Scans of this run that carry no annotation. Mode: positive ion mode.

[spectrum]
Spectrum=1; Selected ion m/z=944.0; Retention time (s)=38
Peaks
- 283.7 / 6
- 294.5 / 11
- 296.2 / 6
- 297.2 / 6
- 434.9 / 11
- 462.4 / 5
- 507.5 / 21
- 597.4 / 14
- 639.2 / 10
- 728.1 / 13
- 841.3 / 5
- 941.0 / 6
- 944.0 / 100
- 944.2 / 20

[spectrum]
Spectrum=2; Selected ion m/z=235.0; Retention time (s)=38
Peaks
- 105.0 / 16
- 116.9 / 15
- 167.7 / 15
- 168.9 / 27
- 181.9 / 19
- 182.9 / 17
- 186.9 / 17
- 200.9 / 16
- 208.9 / 15
- 209.5 / 20
- 216.9 / 37
- 218.9 / 16
- 230.9 / 15
- 234.9 / 100

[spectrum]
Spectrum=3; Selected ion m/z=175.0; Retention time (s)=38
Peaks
- 89.0 / 32
- 98.0 / 26
- 98.5 / 27
- 120.5 / 27
- 125.0 / 27
- 125.0 / 33
- 134.0 / 40
- 139.0 / 62
- 141.0 / 25
- 143.0 / 38
- 157.0 / 100
- 158.0 / 25
- 159.0 / 25
- 175.0 / 66

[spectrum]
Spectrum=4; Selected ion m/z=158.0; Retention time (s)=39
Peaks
- 71.2 / 33
- 89.0 / 45
- 98.5 / 34
- 107.0 / 29
- 116.0 / 36
- 116.9 / 55
- 123.0 / 33
- 125.0 / 66
- 126.0 / 39
- 129.5 / 36
- 133.9 / 42
- 134.0 / 100
- 134.5 / 31
- 143.0 / 56

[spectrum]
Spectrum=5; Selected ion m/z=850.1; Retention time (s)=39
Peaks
- 61.6 / 19
- 254.0 / 16
- 304.9 / 15
- 340.9 / 15
- 378.0 / 15
- 483.0 / 15
- 544.0 / 22
- 633.1 / 17
- 637.0 / 17
- 656.0 / 21
- 676.0 / 22
- 676.0 / 16
- 808.0 / 100
- 809.0 / 25

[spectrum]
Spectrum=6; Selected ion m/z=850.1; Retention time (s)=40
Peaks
- 196.1 / 19
- 245.9 / 19
- 299.9 / 19
- 319.9 / 16
- 360.0 / 19
- 461.0 / 16
- 560.8 / 20
- 584.0 / 19
- 676.0 / 24
- 676.1 / 22
- 677.0 / 22
- 808.0 / 100
- 808.1 / 27
- 811.0 / 19

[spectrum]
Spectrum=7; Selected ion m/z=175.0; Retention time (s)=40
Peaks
- 54.5 / 23
- 105.6 / 23
- 107.5 / 26
- 111.3 / 27
- 116.0 / 24
- 120.9 / 24
- 122.9 / 57
- 125.0 / 28
- 138.9 / 45
- 141.0 / 24
- 151.0 / 23
- 157.0 / 100
- 158.0 / 24
- 175.0 / 77

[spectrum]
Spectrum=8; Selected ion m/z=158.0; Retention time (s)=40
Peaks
- 51.6 / 37
- 89.0 / 69
- 107.0 / 49
- 116.0 / 44
- 120.9 / 44
- 122.9 / 35
- 125.0 / 100
- 125.5 / 40
- 134.0 / 40
- 134.9 / 35
- 135.0 / 36
- 143.0 / 84
- 143.5 / 42
- 155.0 / 40

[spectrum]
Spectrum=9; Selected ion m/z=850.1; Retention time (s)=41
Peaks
- 108.5 / 18
- 177.0 / 15
- 244.9 / 16
- 277.0 / 15
- 299.9 / 24
- 317.9 / 14
- 389.0 / 14
- 416.9 / 14
- 544.0 / 20
- 676.0 / 34
- 692.7 / 14
- 808.0 / 100
- 809.0 / 23
- 809.1 / 15

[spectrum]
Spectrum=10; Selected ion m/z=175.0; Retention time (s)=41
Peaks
- 105.3 / 41
- 107.0 / 32
- 108.5 / 34
- 114.5 / 38
- 119.9 / 43
- 125.0 / 37
- 130.1 / 34
- 139.0 / 69
- 140.0 / 32
- 152.9 / 32
- 157.0 / 57
- 159.0 / 52
- 165.4 / 34
- 175.0 / 100

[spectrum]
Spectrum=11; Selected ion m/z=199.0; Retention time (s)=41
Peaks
- 51.9 / 37
- 121.0 / 28
- 122.0 / 25
- 134.9 / 51
- 139.0 / 55
- 141.0 / 53
- 157.0 / 100
- 158.0 / 33
- 158.5 / 29
- 159.0 / 79
- 169.0 / 26
- 175.0 / 59
- 175.0 / 35
- 177.0 / 61

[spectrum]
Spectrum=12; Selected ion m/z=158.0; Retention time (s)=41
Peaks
- 79.2 / 30
- 89.0 / 28
- 98.0 / 30
- 107.0 / 79
- 116.0 / 42
- 125.0 / 58
- 125.5 / 29
- 126.0 / 32
- 127.0 / 28
- 134.0 / 100
- 134.5 / 31
- 136.0 / 31
- 143.0 / 43
- 145.0 / 32

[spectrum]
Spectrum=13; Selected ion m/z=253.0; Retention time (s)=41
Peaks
- 62.6 / 14
- 73.1 / 16
- 180.9 / 31
- 198.9 / 39
- 200.9 / 16
- 200.9 / 20
- 216.9 / 58
- 217.6 / 15
- 231.0 / 18
- 234.3 / 15
- 234.9 / 100
- 236.0 / 19
- 236.9 / 35
- 253.0 / 24

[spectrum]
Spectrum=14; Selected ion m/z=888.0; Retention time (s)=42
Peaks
- 86.8 / 10
- 267.5 / 5
- 432.0 / 26
- 646.7 / 51
- 676.0 / 26
- 730.0 / 10
- 732.0 / 16
- 738.7 / 47
- 753.6 / 41
- 826.7 / 21
- 844.0 / 100
- 845.0 / 27

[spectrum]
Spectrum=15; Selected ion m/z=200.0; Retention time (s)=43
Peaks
- 116.9 / 27
- 121.0 / 38
- 134.9 / 37
- 138.9 / 33
- 140.0 / 26
- 157.0 / 30
- 157.0 / 29
- 157.3 / 31
- 159.0 / 27
- 161.8 / 35
- 169.0 / 35
- 170.1 / 29
- 175.0 / 100
- 177.0 / 25

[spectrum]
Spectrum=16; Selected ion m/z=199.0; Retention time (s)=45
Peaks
- 55.7 / 34
- 112.0 / 34
- 121.0 / 54
- 134.9 / 42
- 139.0 / 100
- 141.0 / 66
- 144.6 / 33
- 157.0 / 46
- 159.0 / 76
- 174.0 / 35
- 175.0 / 60
- 177.0 / 55
- 194.9 / 34
- 195.0 / 51

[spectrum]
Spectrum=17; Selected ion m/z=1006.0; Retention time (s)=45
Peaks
- 157.1 / 32
- 467.9 / 25
- 518.5 / 30
- 606.2 / 27
- 615.7 / 24
- 639.7 / 31
- 686.1 / 30
- 766.6 / 30
- 790.0 / 33
- 882.0 / 24
- 902.0 / 32
- 944.0 / 29
- 1006.0 / 100
- 1006.2 / 30

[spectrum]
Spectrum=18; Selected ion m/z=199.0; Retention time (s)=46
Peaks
- 109.0 / 44
- 116.9 / 47
- 121.0 / 86
- 122.9 / 39
- 134.9 / 66
- 139.0 / 60
- 141.0 / 100
- 146.0 / 43
- 157.0 / 84
- 159.0 / 77
- 161.0 / 48
- 161.0 / 37
- 175.0 / 77
- 177.0 / 66

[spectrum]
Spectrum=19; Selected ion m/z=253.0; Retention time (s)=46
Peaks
- 110.1 / 14
- 116.0 / 16
- 136.9 / 14
- 168.9 / 14
- 180.9 / 26
- 198.8 / 16
- 198.9 / 43
- 200.9 / 14
- 208.9 / 16
- 216.9 / 89
- 234.9 / 100
- 235.9 / 23
- 236.9 / 18
- 253.0 / 24

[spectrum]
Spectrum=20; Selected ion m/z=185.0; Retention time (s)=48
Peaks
- 88.7 / 42
- 89.0 / 40
- 98.0 / 85
- 99.0 / 39
- 113.2 / 31
- 121.0 / 33
- 125.0 / 79
- 126.0 / 40
- 134.0 / 100
- 134.8 / 36
- 143.0 / 41
- 144.0 / 36
- 157.0 / 30
- 175.0 / 33

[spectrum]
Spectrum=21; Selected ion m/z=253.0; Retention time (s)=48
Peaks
- 126.0 / 23
- 132.8 / 25
- 156.5 / 27
- 180.9 / 41
- 193.1 / 23
- 198.9 / 64
- 199.9 / 29
- 200.9 / 36
- 208.9 / 29
- 216.9 / 42
- 230.9 / 45
- 234.9 / 100
- 236.9 / 45
- 253.0 / 57

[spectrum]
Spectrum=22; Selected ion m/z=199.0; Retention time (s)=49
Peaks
- 98.0 / 20
- 114.0 / 20
- 120.7 / 23
- 121.0 / 20
- 122.9 / 33
- 138.9 / 100
- 140.0 / 19
- 141.0 / 19
- 157.0 / 85
- 158.0 / 44
- 159.0 / 20
- 175.0 / 73
- 176.0 / 19
- 177.0 / 30

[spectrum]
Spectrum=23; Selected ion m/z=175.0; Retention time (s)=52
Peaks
- 78.0 / 23
- 107.1 / 19
- 116.9 / 28
- 117.0 / 17
- 120.9 / 28
- 122.9 / 26
- 136.0 / 18
- 139.0 / 59
- 139.9 / 26
- 143.0 / 18
- 157.0 / 66
- 159.0 / 18
- 160.1 / 22
- 175.0 / 100

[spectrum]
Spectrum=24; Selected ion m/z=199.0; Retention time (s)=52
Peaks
- 48.3 / 33
- 72.0 / 31
- 102.6 / 34
- 121.9 / 53
- 139.0 / 63
- 139.0 / 32
- 139.0 / 30
- 140.0 / 34
- 141.0 / 69
- 153.0 / 51
- 154.0 / 30
- 157.0 / 100
- 175.0 / 47
- 186.9 / 30

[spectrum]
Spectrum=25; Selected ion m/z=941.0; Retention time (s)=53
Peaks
- 204.5 / 81
- 339.5 / 84
- 358.5 / 90
- 368.5 / 70
- 424.5 / 71
- 442.5 / 77
- 451.5 / 100
- 481.0 / 77
- 494.1 / 59
- 499.0 / 65
- 588.8 / 72
- 602.2 / 77
- 861.5 / 61
- 941.0 / 61

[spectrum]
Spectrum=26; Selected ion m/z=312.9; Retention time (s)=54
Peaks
- 123.1 / 29
- 235.4 / 29
- 243.8 / 32
- 250.4 / 33
- 258.9 / 29
- 260.9 / 32
- 260.9 / 30
- 263.9 / 32
- 276.9 / 39
- 276.9 / 29
- 291.4 / 29
- 294.9 / 100
- 295.0 / 35
- 296.9 / 30

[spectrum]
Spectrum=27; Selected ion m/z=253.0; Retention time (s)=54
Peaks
- 63.0 / 19
- 70.6 / 19
- 109.8 / 18
- 158.9 / 17
- 165.9 / 17
- 166.0 / 19
- 181.9 / 18
- 198.9 / 85
- 200.9 / 19
- 216.9 / 100
- 217.9 / 25
- 234.9 / 80
- 237.0 / 26
- 253.0 / 27

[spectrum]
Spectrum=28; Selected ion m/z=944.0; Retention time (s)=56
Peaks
- 312.5 / 31
- 339.5 / 21
- 387.8 / 31
- 424.5 / 20
- 451.5 / 18
- 498.5 / 27
- 507.5 / 34
- 659.7 / 21
- 778.6 / 20
- 900.9 / 21
- 902.0 / 21
- 923.0 / 19
- 944.0 / 100
- 944.1 / 20

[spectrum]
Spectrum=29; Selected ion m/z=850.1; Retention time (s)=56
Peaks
- 212.9 / 19
- 215.5 / 17
- 221.9 / 17
- 243.9 / 19
- 349.9 / 23
- 565.0 / 24
- 584.0 / 19
- 637.3 / 28
- 676.0 / 20
- 697.0 / 17
- 791.5 / 20
- 807.8 / 17
- 808.0 / 100
- 809.0 / 43

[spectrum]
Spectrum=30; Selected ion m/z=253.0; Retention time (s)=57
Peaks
- 121.6 / 24
- 136.9 / 23
- 156.4 / 26
- 198.9 / 60
- 200.9 / 37
- 212.9 / 21
- 213.9 / 23
- 216.9 / 39
- 217.0 / 23
- 219.0 / 23
- 234.9 / 100
- 235.9 / 38
- 236.9 / 33
- 253.0 / 56

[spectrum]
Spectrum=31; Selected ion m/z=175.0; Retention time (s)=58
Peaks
- 68.4 / 29
- 70.8 / 31
- 103.5 / 28
- 108.8 / 30
- 117.9 / 36
- 120.0 / 30
- 120.9 / 30
- 121.0 / 30
- 134.0 / 31
- 139.0 / 82
- 157.0 / 100
- 159.0 / 33
- 159.0 / 33
- 175.0 / 44

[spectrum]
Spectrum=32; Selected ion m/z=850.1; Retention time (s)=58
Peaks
- 199.4 / 15
- 257.9 / 12
- 299.9 / 11
- 341.4 / 11
- 371.1 / 12
- 384.0 / 11
- 436.9 / 14
- 564.0 / 12
- 574.0 / 11
- 701.2 / 14
- 808.0 / 100
- 808.2 / 13
- 809.0 / 35
- 810.0 / 16

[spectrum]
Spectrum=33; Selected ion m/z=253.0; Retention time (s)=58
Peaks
- 48.6 / 21
- 143.0 / 18
- 143.3 / 18
- 146.0 / 18
- 153.0 / 17
- 168.9 / 21
- 180.9 / 34
- 183.9 / 19
- 184.9 / 19
- 198.9 / 100
- 216.9 / 62
- 219.9 / 19
- 234.9 / 68
- 252.9 / 25

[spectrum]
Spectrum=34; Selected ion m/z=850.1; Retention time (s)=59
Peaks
- 98.2 / 25
- 135.0 / 26
- 247.0 / 26
- 309.0 / 28
- 409.0 / 25
- 594.7 / 26
- 656.0 / 26
- 676.0 / 83
- 677.0 / 40
- 678.9 / 26
- 694.0 / 26
- 808.0 / 100
- 809.0 / 55
- 810.0 / 38

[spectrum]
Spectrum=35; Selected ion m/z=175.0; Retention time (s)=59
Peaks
- 51.9 / 30
- 69.8 / 44
- 91.7 / 36
- 107.0 / 31
- 115.5 / 30
- 116.0 / 30
- 129.4 / 34
- 134.0 / 36
- 138.9 / 76
- 140.0 / 30
- 143.0 / 31
- 153.0 / 38
- 157.0 / 100
- 175.0 / 79

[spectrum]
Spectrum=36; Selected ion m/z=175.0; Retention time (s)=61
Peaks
- 51.0 / 27
- 77.6 / 27
- 116.9 / 32
- 127.9 / 31
- 134.5 / 36
- 134.9 / 47
- 137.6 / 34
- 139.0 / 47
- 143.0 / 32
- 151.0 / 28
- 157.0 / 64
- 159.0 / 31
- 175.0 / 100
- 175.0 / 27

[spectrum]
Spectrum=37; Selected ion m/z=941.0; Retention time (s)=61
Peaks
- 77.7 / 50
- 279.3 / 67
- 339.5 / 76
- 358.3 / 53
- 395.5 / 79
- 442.5 / 56
- 442.5 / 54
- 451.5 / 100
- 507.5 / 51
- 566.0 / 80
- 602.9 / 50
- 658.0 / 59
- 890.5 / 63
- 902.0 / 64

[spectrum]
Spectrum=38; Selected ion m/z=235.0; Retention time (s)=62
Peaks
- 78.7 / 50
- 96.9 / 44
- 98.0 / 38
- 119.0 / 41
- 140.9 / 37
- 151.0 / 37
- 168.9 / 72
- 169.9 / 38
- 180.9 / 42
- 198.9 / 89
- 200.4 / 38
- 200.9 / 50
- 216.9 / 100
- 235.0 / 68

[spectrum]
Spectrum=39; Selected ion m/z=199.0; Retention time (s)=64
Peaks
- 62.7 / 22
- 82.9 / 27
- 107.0 / 21
- 110.9 / 27
- 116.9 / 28
- 129.0 / 26
- 130.5 / 23
- 139.0 / 42
- 141.0 / 37
- 146.0 / 23
- 157.0 / 77
- 169.0 / 21
- 175.0 / 100
- 175.0 / 27

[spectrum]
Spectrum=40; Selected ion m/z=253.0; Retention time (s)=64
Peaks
- 62.2 / 14
- 96.5 / 14
- 114.8 / 14
- 131.5 / 15
- 165.9 / 14
- 177.9 / 15
- 183.9 / 21
- 185.9 / 14
- 198.9 / 51
- 208.9 / 35
- 216.9 / 41
- 234.9 / 100
- 236.0 / 14
- 237.0 / 21

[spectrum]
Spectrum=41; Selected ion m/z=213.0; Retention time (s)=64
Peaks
- 105.0 / 19
- 107.0 / 21
- 116.5 / 21
- 125.0 / 100
- 127.9 / 25
- 134.0 / 43
- 134.9 / 25
- 143.0 / 30
- 143.5 / 23
- 159.0 / 19
- 164.0 / 22
- 178.9 / 21
- 188.0 / 21
- 200.9 / 19

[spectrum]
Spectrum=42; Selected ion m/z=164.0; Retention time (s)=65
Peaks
- 98.0 / 31
- 98.5 / 29
- 111.0 / 51
- 120.9 / 27
- 121.0 / 40
- 125.0 / 49
- 126.6 / 21
- 130.0 / 44
- 133.9 / 57
- 134.0 / 100
- 136.0 / 38
- 136.9 / 18
- 147.5 / 27
- 150.7 / 34

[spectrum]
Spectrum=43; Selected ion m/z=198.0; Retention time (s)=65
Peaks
- 51.2 / 26
- 121.0 / 23
- 139.0 / 45
- 139.7 / 29
- 140.0 / 22
- 141.0 / 24
- 141.0 / 25
- 141.1 / 29
- 153.0 / 24
- 157.0 / 68
- 175.0 / 100
- 176.0 / 23
- 177.0 / 22
- 193.0 / 23

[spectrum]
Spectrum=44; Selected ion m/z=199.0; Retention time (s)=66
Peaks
- 63.0 / 24
- 67.6 / 22
- 95.6 / 25
- 98.0 / 26
- 116.9 / 24
- 122.9 / 31
- 139.0 / 67
- 141.0 / 23
- 157.0 / 100
- 159.0 / 34
- 168.9 / 22
- 173.0 / 23
- 175.0 / 85
- 177.0 / 38

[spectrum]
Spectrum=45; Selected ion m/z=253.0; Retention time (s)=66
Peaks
- 116.7 / 19
- 160.1 / 22
- 166.9 / 20
- 175.0 / 30
- 180.9 / 39
- 196.9 / 22
- 198.9 / 39
- 199.9 / 19
- 209.9 / 20
- 216.9 / 100
- 217.9 / 29
- 234.9 / 100
- 236.0 / 21
- 236.9 / 24

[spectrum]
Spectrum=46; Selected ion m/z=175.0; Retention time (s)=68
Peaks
- 89.0 / 28
- 98.0 / 23
- 107.0 / 28
- 116.0 / 27
- 134.0 / 27
- 134.9 / 40
- 139.0 / 55
- 139.9 / 24
- 140.0 / 28
- 146.0 / 27
- 153.0 / 26
- 157.0 / 100
- 171.0 / 26
- 175.0 / 72

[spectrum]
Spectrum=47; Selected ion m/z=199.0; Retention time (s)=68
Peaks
- 95.7 / 27
- 107.8 / 22
- 121.0 / 47
- 122.9 / 45
- 129.1 / 29
- 139.0 / 66
- 141.0 / 36
- 147.5 / 28
- 151.4 / 22
- 157.0 / 65
- 159.0 / 39
- 169.7 / 23
- 175.0 / 100
- 178.9 / 27

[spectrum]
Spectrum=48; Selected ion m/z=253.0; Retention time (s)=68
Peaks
- 108.5 / 26
- 165.9 / 17
- 183.9 / 18
- 185.9 / 22
- 198.9 / 84
- 199.0 / 17
- 200.9 / 22
- 208.9 / 22
- 216.9 / 90
- 234.9 / 100
- 236.0 / 33
- 239.9 / 18
- 249.9 / 18
- 253.0 / 58

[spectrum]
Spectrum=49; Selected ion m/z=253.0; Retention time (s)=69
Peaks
- 46.5 / 23
- 53.3 / 26
- 71.6 / 20
- 95.9 / 24
- 121.0 / 25
- 123.9 / 20
- 134.9 / 21
- 198.9 / 58
- 216.9 / 58
- 219.0 / 20
- 221.9 / 21
- 228.0 / 21
- 234.9 / 100
- 252.9 / 31

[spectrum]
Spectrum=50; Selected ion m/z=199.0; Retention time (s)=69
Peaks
- 61.2 / 34
- 68.4 / 36
- 75.7 / 35
- 91.1 / 33
- 97.2 / 36
- 116.9 / 32
- 121.0 / 32
- 139.0 / 86
- 141.0 / 75
- 143.0 / 34
- 143.9 / 36
- 157.0 / 84
- 173.2 / 48
- 175.0 / 100

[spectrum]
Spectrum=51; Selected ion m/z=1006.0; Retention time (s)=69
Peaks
- 263.2 / 25
- 446.8 / 35
- 489.8 / 30
- 544.0 / 20
- 545.9 / 35
- 547.0 / 23
- 657.9 / 30
- 679.0 / 21
- 752.0 / 26
- 803.6 / 21
- 882.0 / 20
- 890.6 / 23
- 946.0 / 27
- 1006.0 / 100

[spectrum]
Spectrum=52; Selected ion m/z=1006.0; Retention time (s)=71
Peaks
- 476.4 / 46
- 527.9 / 30
- 544.5 / 39
- 588.8 / 33
- 618.8 / 35
- 660.0 / 29
- 707.7 / 45
- 712.7 / 31
- 769.9 / 36
- 816.6 / 37
- 944.0 / 63
- 944.1 / 31
- 974.3 / 31
- 1006.0 / 100

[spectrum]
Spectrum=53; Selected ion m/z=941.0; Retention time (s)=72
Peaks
- 313.0 / 67
- 387.5 / 73
- 451.5 / 100
- 480.5 / 73
- 501.0 / 70
- 637.2 / 75
- 679.0 / 83
- 718.7 / 49
- 743.6 / 62
- 831.2 / 70
- 839.6 / 54
- 842.7 / 49
- 865.6 / 46
- 872.0 / 48

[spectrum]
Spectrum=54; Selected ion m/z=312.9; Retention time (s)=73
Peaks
- 66.2 / 44
- 184.7 / 39
- 243.9 / 52
- 258.9 / 74
- 259.9 / 40
- 262.9 / 37
- 265.9 / 37
- 268.4 / 43
- 270.9 / 37
- 276.9 / 50
- 277.9 / 40
- 281.4 / 45
- 288.9 / 41
- 294.9 / 100

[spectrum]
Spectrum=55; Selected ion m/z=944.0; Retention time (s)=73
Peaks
- 320.5 / 21
- 339.5 / 14
- 395.5 / 22
- 424.5 / 20
- 437.6 / 20
- 451.5 / 40
- 454.8 / 21
- 510.8 / 15
- 525.5 / 20
- 678.4 / 14
- 715.7 / 23
- 902.1 / 16
- 922.0 / 15
- 944.0 / 100

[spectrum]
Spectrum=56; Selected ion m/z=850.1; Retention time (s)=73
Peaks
- 91.9 / 13
- 197.3 / 14
- 349.0 / 15
- 451.9 / 14
- 461.0 / 13
- 473.0 / 14
- 564.0 / 14
- 564.1 / 14
- 676.0 / 17
- 694.0 / 19
- 754.7 / 14
- 808.0 / 100
- 809.0 / 32
- 809.4 / 15

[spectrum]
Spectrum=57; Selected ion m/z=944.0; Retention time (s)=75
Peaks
- 248.9 / 26
- 253.0 / 23
- 353.9 / 19
- 424.5 / 27
- 452.1 / 25
- 566.0 / 27
- 658.0 / 26
- 689.2 / 40
- 705.7 / 28
- 748.8 / 24
- 772.1 / 22
- 777.6 / 47
- 912.0 / 19
- 944.0 / 100

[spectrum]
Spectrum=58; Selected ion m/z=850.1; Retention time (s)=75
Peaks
- 102.2 / 14
- 146.0 / 14
- 275.9 / 14
- 320.9 / 14
- 349.0 / 14
- 352.1 / 19
- 451.9 / 15
- 585.0 / 14
- 593.8 / 15
- 636.0 / 14
- 676.0 / 20
- 808.0 / 100
- 809.0 / 30
- 810.0 / 14

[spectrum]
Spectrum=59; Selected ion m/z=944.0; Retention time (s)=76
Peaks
- 128.1 / 23
- 341.9 / 17
- 386.5 / 18
- 405.0 / 20
- 414.0 / 18
- 424.5 / 23
- 425.5 / 19
- 443.0 / 25
- 454.9 / 18
- 481.0 / 17
- 770.0 / 30
- 797.1 / 21
- 944.0 / 100
- 944.1 / 29

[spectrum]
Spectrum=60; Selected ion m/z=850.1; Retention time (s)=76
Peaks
- 212.9 / 12
- 323.0 / 12
- 328.0 / 12
- 333.9 / 11
- 356.1 / 11
- 409.6 / 11
- 564.0 / 25
- 676.0 / 12
- 676.0 / 18
- 808.0 / 100
- 808.1 / 15
- 808.1 / 16
- 808.2 / 15
- 809.0 / 31

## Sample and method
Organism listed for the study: Actinomyces
MS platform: maXis
Study: ICBG Stuffs Upload
Tags: proteomics
MassIVE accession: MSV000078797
